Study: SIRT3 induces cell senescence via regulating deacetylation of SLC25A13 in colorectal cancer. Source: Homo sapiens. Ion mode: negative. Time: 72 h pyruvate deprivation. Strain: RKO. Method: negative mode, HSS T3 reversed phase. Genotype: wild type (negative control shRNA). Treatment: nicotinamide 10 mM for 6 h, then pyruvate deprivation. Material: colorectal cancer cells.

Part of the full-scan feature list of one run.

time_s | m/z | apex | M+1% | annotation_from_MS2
240 | 243.061 | 7.3e7 | 10 |
240 | 289.067 | 4.2e7 | 11 |
240 | 279.038 | 1.5e7 | 10 |
240 | 111.018 | 4.2e6 | - |
240 | 333.056 | 2.9e6 | 11 |
240 | 341.037 | 2.1e6 | 17 |
241 | 367.925 | 2.4e6 | 10 |
242 | 387.983 | 2.9e6 | - |
249 | 88.986 | 1.8e7 | - |
251 | 128.033 | 4.5e6 | - |
251 | 96.968 | 2.7e6 | - |
255 | 96.968 | 2.6e6 | - |
259 | 88.986 | 2.0e7 | - |
269 | 161.044 | 2.3e6 | - |
271 | 128.033 | 3.8e6 | - |
272 | 96.968 | 2.5e6 | - |
276 | 88.986 | 1.9e7 | - |
282 | 96.968 | 2.4e6 | - |
286 | 128.033 | 3.9e6 | - |
290 | 89.023 | 2.3e7 | - |
296 | 128.033 | 4.1e6 | - |
304 | 88.986 | 1.5e7 | - |
305 | 96.968 | 2.2e6 | - |
306 | 88.986 | 1.9e7 | - |
317 | 96.968 | 2.1e6 | - |
328 | 128.033 | 4.0e6 | - |
328 | 111.018 | 2.9e6 | - |
328 | 306.075 | 2.5e6 | - |
329 | 611.142 | 8.8e7 | 25 |
329 | 89.023 | 2.3e7 | - |
329 | 633.124 | 3.4e6 | 24 |
329 | 664.053 | 2.8e6 | 61 |
329 | 338.065 | 2.4e6 | 10 | C10H16N3O8S-
333 | 88.986 | 2.1e7 | - |
339 | 89.023 | 2.3e7 | - |
339 | 96.968 | 2.1e6 | - |
340 | 128.033 | 4.1e6 | - |
346 | 88.986 | 2.0e7 | - |
348 | 197.806 | 3.3e6 | - |
348 | 195.809 | 2.8e6 | 3 |
